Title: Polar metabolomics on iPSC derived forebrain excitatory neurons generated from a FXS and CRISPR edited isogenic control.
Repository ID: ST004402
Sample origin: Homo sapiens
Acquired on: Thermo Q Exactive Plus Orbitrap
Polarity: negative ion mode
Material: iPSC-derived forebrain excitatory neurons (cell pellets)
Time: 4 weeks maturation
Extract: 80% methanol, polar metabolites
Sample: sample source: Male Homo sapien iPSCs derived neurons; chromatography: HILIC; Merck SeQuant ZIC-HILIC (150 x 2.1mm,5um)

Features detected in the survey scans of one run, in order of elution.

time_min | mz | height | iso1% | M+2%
8.30 | 305.099 | 3.3e4 | - | -
8.30 | 240.100 | 3.3e4 | - | -
8.30 | 231.099 | 4.5e4 | - | -
8.32 | 144.056 | 2.5e5 | - | -
8.32 | 108.019 | 2.4e5 | - | -
8.32 | 173.046 | 2.4e5 | - | -
8.32 | 119.024 | 2.0e5 | - | -
8.32 | 146.035 | 2.0e5 | - | -
8.32 | 213.089 | 1.9e5 | - | -
8.32 | 146.071 | 1.8e5 | - | -
8.32 | 158.046 | 1.8e5 | - | -
8.32 | 183.067 | 1.4e5 | - | -
8.32 | 119.060 | 1.3e5 | - | -
8.32 | 135.055 | 1.3e5 | - | -
8.32 | 212.094 | 1.2e5 | - | -
8.32 | 161.082 | 1.2e5 | - | -
8.32 | 196.062 | 1.2e5 | - | -
8.32 | 156.056 | 1.2e5 | - | -
8.32 | 174.066 | 1.2e5 | - | -
8.32 | 89.013 | 1.2e5 | - | -
8.32 | 117.020 | 1.1e5 | - | -
8.32 | 199.062 | 1.1e5 | - | -
8.32 | 134.071 | 1.1e5 | - | -
8.32 | 162.078 | 1.0e5 | - | -
8.32 | 200.057 | 9.9e4 | - | -
8.32 | 211.073 | 9.9e4 | - | -
8.32 | 94.003 | 9.8e4 | - | -
8.32 | 169.051 | 9.5e4 | - | -
8.32 | 159.030 | 9.5e4 | - | -
8.32 | 158.035 | 9.5e4 | - | -
8.32 | 164.082 | 9.2e4 | - | -
8.32 | 135.029 | 8.3e4 | - | -
8.32 | 182.046 | 7.8e4 | - | -
8.32 | 148.062 | 7.6e4 | - | -
8.32 | 199.073 | 7.5e4 | - | -
8.32 | 172.051 | 7.5e4 | - | -
8.32 | 223.073 | 7.1e4 | - | -
8.32 | 135.019 | 6.8e4 | - | -
8.32 | 197.083 | 6.7e4 | - | -
8.32 | 185.046 | 6.7e4 | - | -
8.32 | 149.035 | 6.5e4 | - | -
8.32 | 115.029 | 6.4e4 | - | -
8.32 | 227.104 | 6.4e4 | - | -
8.32 | 117.045 | 6.3e4 | - | -
8.32 | 176.082 | 6.3e4 | - | -
8.32 | 201.089 | 6.1e4 | - | -
8.32 | 93.045 | 6.0e4 | - | -
8.32 | 98.035 | 5.5e4 | - | -
8.32 | 187.073 | 5.5e4 | - | -
8.32 | 186.067 | 5.3e4 | - | -
8.32 | 147.055 | 5.2e4 | - | -
8.32 | 212.057 | 5.0e4 | - | -
8.32 | 221.154 | 4.9e4 | - | -
8.32 | 207.088 | 4.9e4 | - | -
8.32 | 108.044 | 4.8e4 | - | -
8.32 | 79.029 | 4.7e4 | - | -
8.32 | 108.032 | 4.6e4 | - | -
8.32 | 122.071 | 4.6e4 | - | -
8.32 | 122.054 | 4.5e4 | - | -
8.32 | 189.041 | 4.3e4 | - | -
8.32 | 83.013 | 4.1e4 | - | -
8.32 | 95.975 | 4.0e4 | - | -
8.32 | 253.121 | 3.9e4 | - | -
8.32 | 188.082 | 3.8e4 | - | -
8.32 | 135.038 | 3.7e4 | - | -
8.32 | 110.071 | 3.6e4 | - | -
8.32 | 123.030 | 3.6e4 | - | -
8.32 | 192.077 | 3.5e4 | - | -
8.32 | 238.085 | 3.5e4 | - | -
8.32 | 141.066 | 3.3e4 | - | -
8.32 | 268.096 | 3.3e4 | - | -
8.34 | 218.067 | 6.8e4 | - | -
8.34 | 203.020 | 6.0e4 | - | -
8.34 | 151.039 | 4.4e4 | - | -
8.34 | 126.019 | 4.3e4 | - | -
8.34 | 95.060 | 3.4e4 | - | -
8.37 | 230.039 | 2.5e5 | - | -
8.37 | 90.970 | 2.3e5 | - | -
8.37 | 166.022 | 1.2e5 | - | -
8.37 | 322.113 | 8.6e4 | 11 | -
8.37 | 265.021 | 6.3e4 | - | -
8.37 | 241.012 | 4.0e4 | - | -
8.37 | 351.060 | 3.8e4 | - | -
8.37 | 100.003 | 3.6e4 | - | -
8.37 | 337.089 | 3.5e4 | - | -
8.39 | 335.095 | 1.0e5 | - | -
8.39 | 145.056 | 9.9e4 | - | -
8.39 | 208.985 | 9.0e4 | - | -
8.39 | 201.019 | 9.0e4 | - | -
8.39 | 145.055 | 8.1e4 | - | -
8.39 | 319.027 | 7.7e4 | - | -
8.39 | 117.055 | 3.3e4 | - | -
8.40 | 481.165 | 4.1e4 | 17 | -
8.42 | 142.998 | 2.1e5 | - | -
8.42 | 173.008 | 1.6e5 | - | -
8.42 | 115.003 | 1.5e5 | - | -
8.42 | 79.956 | 7.3e4 | - | -
8.42 | 122.032 | 5.7e4 | - | -
8.42 | 154.086 | 5.1e4 | - | -
8.42 | 562.037 | 4.1e4 | 19 | -
8.42 | 84.044 | 4.0e4 | - | -
8.42 | 168.014 | 3.7e4 | - | -
8.42 | 319.078 | 6.6e4 | 7 | -
8.42 | 329.078 | 3.7e4 | - | -
8.44 | 155.065 | 1.1e5 | - | -
8.44 | 163.024 | 9.8e4 | - | -
8.44 | 146.058 | 9.0e4 | - | -
8.44 | 271.004 | 8.5e4 | - | -
8.44 | 101.071 | 7.3e4 | - | -
8.44 | 254.015 | 4.6e4 | - | -
8.44 | 278.043 | 4.5e4 | - | -
8.44 | 830.153 | 4.3e4 | - | -
8.44 | 185.154 | 3.8e4 | - | -
8.44 | 94.037 | 3.5e4 | - | -
8.46 | 207.036 | 1.3e5 | - | -
8.46 | 174.016 | 8.6e4 | - | -
8.52 | 299.097 | 1.7e5 | - | -
8.54 | 273.008 | 3.9e4 | - | -
8.56 | 113.034 | 1.8e5 | - | -
8.56 | 405.108 | 7.4e4 | - | -
8.59 | 144.066 | 1.7e5 | - | -
8.59 | 496.179 | 1.3e5 | - | -
8.59 | 363.091 | 8.5e4 | - | -
8.59 | 153.027 | 5.8e4 | - | -
8.59 | 503.162 | 5.8e4 | 26 | -
8.59 | 122.975 | 5.2e4 | - | -
8.59 | 216.023 | 4.5e4 | - | -
8.59 | 227.992 | 4.0e4 | - | -
8.59 | 210.038 | 3.8e4 | - | -
8.59 | 460.168 | 3.7e4 | - | -
8.61 | 172.957 | 2.5e5 | - | -
8.61 | 170.045 | 1.4e5 | - | -
8.61 | 74.992 | 9.6e4 | - | -
8.61 | 162.959 | 6.6e4 | - | -
8.61 | 117.055 | 5.0e4 | - | -
8.61 | 156.942 | 5.0e4 | - | -
8.61 | 228.932 | 3.8e4 | - | -
8.63 | 159.030 | 1.4e5 | - | -
8.63 | 230.104 | 1.0e5 | - | -
8.63 | 154.946 | 9.8e4 | - | -
8.63 | 251.105 | 6.7e4 | - | -
8.63 | 117.045 | 6.3e4 | - | -
8.63 | 215.057 | 5.6e4 | - | -
8.63 | 188.047 | 5.5e4 | - | -
8.63 | 226.084 | 5.2e4 | - | -
8.63 | 249.089 | 4.6e4 | - | -
8.63 | 238.085 | 4.2e4 | - | -
8.63 | 248.079 | 3.4e4 | - | -
8.64 | 272.087 | 5.2e4 | 9 | -
8.66 | 213.089 | 1.8e5 | - | -
8.66 | 201.078 | 1.8e5 | - | -
8.66 | 108.038 | 1.6e5 | - | -
8.66 | 135.055 | 1.5e5 | - | -
8.66 | 133.059 | 1.2e5 | - | -
8.66 | 164.082 | 1.0e5 | - | -
8.66 | 132.039 | 8.2e4 | - | -
8.66 | 115.029 | 5.9e4 | - | -
8.66 | 119.043 | 4.7e4 | - | -
8.66 | 258.071 | 4.2e4 | - | -
8.66 | 155.045 | 4.1e4 | - | -
8.66 | 95.060 | 3.7e4 | - | -
8.68 | 149.046 | 2.5e5 | - | -
8.68 | 177.077 | 2.2e5 | - | -
8.68 | 138.066 | 1.7e5 | - | -
8.68 | 446.152 | 1.4e5 | 16 | -
8.68 | 134.071 | 1.2e5 | - | -
8.68 | 135.030 | 1.2e5 | - | -
8.68 | 116.927 | 1.1e5 | - | -
8.68 | 138.030 | 1.0e5 | - | -
8.68 | 135.067 | 9.3e4 | - | -
8.68 | 243.100 | 8.7e4 | - | -
8.68 | 176.057 | 8.4e4 | - | -
8.68 | 132.019 | 8.4e4 | - | -
8.68 | 180.077 | 5.5e4 | - | -
8.68 | 115.014 | 5.5e4 | - | -
8.68 | 281.087 | 5.2e4 | - | -
8.68 | 167.057 | 5.0e4 | - | -
8.68 | 126.030 | 4.7e4 | - | -
8.68 | 146.965 | 4.7e4 | - | -
8.68 | 115.050 | 4.5e4 | - | -
8.68 | 259.013 | 4.2e4 | - | -
8.68 | 153.030 | 4.2e4 | - | -
8.68 | 123.030 | 4.0e4 | - | -
8.68 | 106.048 | 3.9e4 | - | -
8.68 | 239.040 | 3.4e4 | - | -
8.69 | 278.001 | 5.3e4 | - | -
8.71 | 117.019 | 1.6e5 | - | -
8.71 | 231.059 | 1.5e5 | 4 | -
8.71 | 95.979 | 1.4e5 | - | -
8.71 | 166.061 | 1.1e5 | - | -
8.71 | 152.046 | 1.1e5 | - | -
8.71 | 328.059 | 1.1e5 | - | -
8.71 | 123.019 | 1.1e5 | - | -
8.71 | 151.062 | 7.6e4 | - | -
8.71 | 98.035 | 5.8e4 | - | -
8.71 | 144.027 | 5.0e4 | - | -
8.71 | 97.003 | 4.7e4 | - | -
8.71 | 231.100 | 4.0e4 | - | -
8.71 | 141.020 | 3.6e4 | - | -
8.71 | 168.041 | 3.5e4 | - | -
8.71 | 240.871 | 3.3e4 | - | -
8.71 | 271.131 | 3.3e4 | - | -
8.73 | 146.071 | 2.5e5 | - | -
8.73 | 210.078 | 2.2e5 | - | -
8.73 | 119.024 | 2.1e5 | - | -
8.73 | 146.035 | 2.0e5 | - | -
8.73 | 173.083 | 2.0e5 | - | -
8.73 | 216.089 | 1.9e5 | - | -
8.73 | 190.073 | 1.8e5 | - | -
8.73 | 133.040 | 1.8e5 | - | -
8.73 | 183.067 | 1.7e5 | - | -
8.73 | 488.163 | 1.4e5 | 18 | 5
8.73 | 200.094 | 1.4e5 | - | -
8.73 | 156.056 | 1.3e5 | - | -
8.73 | 161.082 | 1.3e5 | - | -
8.73 | 119.060 | 1.2e5 | - | -
8.73 | 200.057 | 1.2e5 | - | -
8.73 | 89.013 | 1.1e5 | - | -
8.73 | 158.035 | 1.1e5 | - | -
8.73 | 203.093 | 1.0e5 | - | -
8.73 | 146.054 | 1.0e5 | - | -
8.73 | 208.020 | 1.0e5 | - | -
8.73 | 191.093 | 9.9e4 | - | -
8.73 | 169.051 | 9.8e4 | - | -
8.73 | 205.073 | 9.8e4 | - | -
8.73 | 199.062 | 9.6e4 | - | -
8.73 | 146.039 | 9.4e4 | - | -
8.73 | 224.094 | 8.8e4 | - | -
8.73 | 239.105 | 8.7e4 | - | -
8.73 | 231.023 | 8.6e4 | - | -
8.73 | 140.045 | 8.4e4 | - | -
8.73 | 203.057 | 8.4e4 | - | -
8.73 | 218.068 | 8.1e4 | - | -
8.73 | 162.030 | 7.6e4 | - | -
8.73 | 152.001 | 7.5e4 | - | -
8.73 | 135.019 | 7.5e4 | - | -
8.73 | 215.093 | 7.1e4 | - | -
8.73 | 176.082 | 7.1e4 | - | -
8.73 | 177.041 | 7.0e4 | - | -
8.73 | 218.104 | 6.6e4 | - | -
8.73 | 212.057 | 6.5e4 | - | -
8.73 | 189.041 | 6.3e4 | - | -
8.73 | 147.055 | 6.2e4 | - | -
8.73 | 187.073 | 6.0e4 | - | -
8.73 | 202.003 | 5.8e4 | - | -
8.73 | 261.073 | 5.8e4 | - | -
8.73 | 194.905 | 5.7e4 | - | -
8.73 | 217.073 | 5.7e4 | - | -
8.73 | 201.089 | 5.4e4 | - | -
8.73 | 108.032 | 5.1e4 | - | -
8.73 | 110.071 | 4.9e4 | - | -
8.73 | 187.098 | 4.8e4 | - | -
8.73 | 278.116 | 4.7e4 | - | -
8.73 | 217.084 | 4.7e4 | - | -
8.73 | 77.968 | 4.0e4 | - | -
8.73 | 295.094 | 3.9e4 | - | -
8.73 | 242.068 | 3.7e4 | - | -
8.73 | 243.062 | 3.6e4 | - | -
8.73 | 245.115 | 3.6e4 | - | -
8.73 | 204.051 | 3.6e4 | - | -
8.73 | 259.019 | 3.3e4 | - | -
8.74 | 225.089 | 1.6e5 | 16 | -
8.74 | 241.084 | 9.5e4 | - | -
8.74 | 229.084 | 8.8e4 | - | -
8.74 | 223.073 | 8.0e4 | - | -
8.74 | 556.165 | 4.4e4 | 20 | -
8.74 | 226.109 | 4.2e4 | - | -
8.74 | 295.052 | 3.7e4 | - | -
8.75 | 184.062 | 2.1e5 | - | -
8.75 | 214.073 | 2.0e5 | - | -
8.75 | 185.082 | 1.8e5 | - | -
8.75 | 212.094 | 1.6e5 | - | -
8.75 | 196.062 | 1.5e5 | - | -
8.75 | 174.066 | 1.5e5 | - | -
8.75 | 155.035 | 1.4e5 | - | -
8.75 | 164.046 | 1.4e5 | - | -
8.75 | 211.073 | 1.3e5 | - | -
8.75 | 162.078 | 1.2e5 | - | -
8.75 | 255.100 | 1.1e5 | - | -
8.75 | 143.035 | 1.1e5 | - | -
8.75 | 273.070 | 8.2e4 | - | -
8.75 | 148.062 | 7.9e4 | - | -
8.75 | 232.084 | 7.7e4 | - | -
8.75 | 257.116 | 7.5e4 | - | -
8.75 | 253.084 | 7.2e4 | - | -
8.75 | 147.042 | 7.0e4 | - | -
8.75 | 227.104 | 6.9e4 | - | -
8.75 | 144.019 | 6.0e4 | - | -
8.75 | 117.074 | 6.0e4 | - | -
8.75 | 187.081 | 5.6e4 | - | -
8.75 | 222.078 | 5.1e4 | - | -
8.75 | 94.971 | 5.0e4 | - | -
8.75 | 264.100 | 4.8e4 | - | -
8.75 | 269.116 | 4.8e4 | - | -
8.75 | 140.071 | 4.7e4 | - | -
8.75 | 273.058 | 4.2e4 | - | -
8.75 | 240.100 | 4.1e4 | - | -
8.75 | 256.095 | 4.1e4 | - | -
8.75 | 188.082 | 4.0e4 | - | -
8.75 | 141.066 | 3.8e4 | - | -
8.75 | 250.085 | 3.5e4 | - | -
8.75 | 221.067 | 3.5e4 | - | -
8.75 | 296.127 | 3.5e4 | - | -
8.76 | 359.045 | 9.8e4 | 9 | -
8.78 | 337.063 | 2.3e5 | 10 | -
8.78 | 382.101 | 4.8e4 | 11 | -
8.78 | 266.005 | 4.7e4 | - | -
8.78 | 357.134 | 3.3e4 | - | -
8.78 | 353.028 | 7.1e4 | 11 | -
8.78 | 387.040 | 4.7e4 | - | -
8.80 | 146.040 | 1.1e5 | - | -
8.80 | 383.084 | 1.1e5 | 9 | -
8.80 | 163.112 | 7.3e4 | - | -
8.80 | 337.051 | 7.2e4 | 16 | 12
8.80 | 186.025 | 6.4e4 | - | -
8.80 | 305.119 | 6.4e4 | - | -
8.80 | 273.966 | 4.9e4 | - | -
8.80 | 381.023 | 4.2e4 | 9 | -
8.80 | 94.037 | 4.2e4 | - | -
8.80 | 349.019 | 3.5e4 | - | -
8.80 | 253.217 | 3.5e4 | - | -
8.81 | 331.046 | 8.9e4 | 10 | -
8.81 | 365.046 | 3.8e4 | 16 | 15
8.83 | 174.026 | 1.6e5 | - | -
8.83 | 365.058 | 1.2e5 | 12 | -
8.83 | 315.069 | 8.6e4 | 17 | 13
8.83 | 244.084 | 5.7e4 | - | -
8.83 | 207.088 | 5.6e4 | - | -
8.83 | 220.084 | 4.7e4 | - | -
8.83 | 433.061 | 4.1e4 | - | -
8.83 | 326.097 | 3.8e4 | - | -
8.83 | 234.099 | 3.5e4 | - | -
8.83 | 226.085 | 3.4e4 | - | -
8.83 | 282.111 | 4.3e4 | - | -
8.83 | 405.066 | 3.5e4 | - | -
8.85 | 94.003 | 1.8e5 | - | -
8.85 | 134.071 | 1.4e5 | - | -
8.85 | 191.057 | 1.3e5 | - | -
8.85 | 72.008 | 1.2e5 | - | -
8.85 | 165.077 | 1.2e5 | - | -
8.85 | 137.046 | 1.0e5 | - | -
8.85 | 76.003 | 9.9e4 | - | -
8.85 | 226.073 | 9.8e4 | - | -
8.85 | 148.062 | 9.6e4 | - | -
8.85 | 182.963 | 6.9e4 | - | -
8.85 | 246.099 | 5.8e4 | - | -
8.85 | 160.070 | 5.3e4 | - | -
8.85 | 393.053 | 5.2e4 | 12 | -
8.85 | 227.068 | 4.2e4 | - | -
8.85 | 231.088 | 3.7e4 | - | -
8.85 | 221.067 | 3.7e4 | - | -
8.85 | 221.104 | 3.6e4 | - | -
8.85 | 257.079 | 3.4e4 | - | -
8.85 | 411.079 | 7.6e4 | 14 | -
8.85 | 372.074 | 5.7e4 | 17 | -
8.87 | 177.047 | 1.0e5 | - | -
8.87 | 96.992 | 1.0e5 | - | -
8.90 | 196.022 | 1.5e5 | - | -
8.90 | 146.051 | 1.3e5 | - | -
8.90 | 344.080 | 6.5e4 | - | -
8.90 | 216.052 | 3.7e4 | - | -
8.92 | 247.093 | 1.1e5 | 4 | -
8.92 | 248.079 | 3.4e4 | - | -
8.94 | 174.113 | 2.4e5 | - | -
8.94 | 133.032 | 1.7e5 | - | -
8.94 | 132.037 | 6.8e4 | - | -
8.94 | 329.112 | 6.2e4 | - | -
8.94 | 108.044 | 5.0e4 | - | -
8.94 | 151.039 | 4.7e4 | - | -
8.94 | 256.095 | 3.6e4 | - | -
8.97 | 301.065 | 1.0e5 | - | -
8.97 | 98.966 | 5.8e4 | - | -
8.97 | 115.050 | 3.8e4 | - | -
8.97 | 329.060 | 1.0e5 | 8 | -
8.99 | 95.960 | 2.2e5 | - | -
8.99 | 228.064 | 2.1e5 | - | -
8.99 | 117.020 | 1.1e5 | - | -
8.99 | 174.066 | 1.1e5 | - | -
8.99 | 137.046 | 6.0e4 | - | -
8.99 | 117.045 | 5.4e4 | - | -
8.99 | 94.037 | 4.9e4 | - | -
8.99 | 149.054 | 4.6e4 | - | -
8.99 | 201.089 | 3.8e4 | - | -
8.99 | 128.071 | 3.6e4 | - | -
8.99 | 131.081 | 3.4e4 | - | -
9.02 | 152.011 | 1.9e5 | - | -
9.02 | 174.114 | 1.2e5 | - | -
9.02 | 132.023 | 1.0e5 | - | -
9.02 | 142.040 | 6.5e4 | - | -
9.02 | 212.057 | 6.5e4 | - | -
9.04 | 132.024 | 1.2e5 | - | -
9.04 | 132.033 | 1.2e5 | - | -
9.04 | 174.061 | 8.7e4 | - | -
9.04 | 315.096 | 4.5e4 | - | -
9.04 | 206.958 | 3.7e4 | - | -
9.04 | 548.192 | 3.7e4 | - | -
9.04 | 300.049 | 3.8e4 | - | -
9.06 | 89.042 | 1.2e5 | - | -
9.06 | 280.036 | 9.9e4 | 4 | -
9.06 | 133.026 | 7.9e4 | - | -
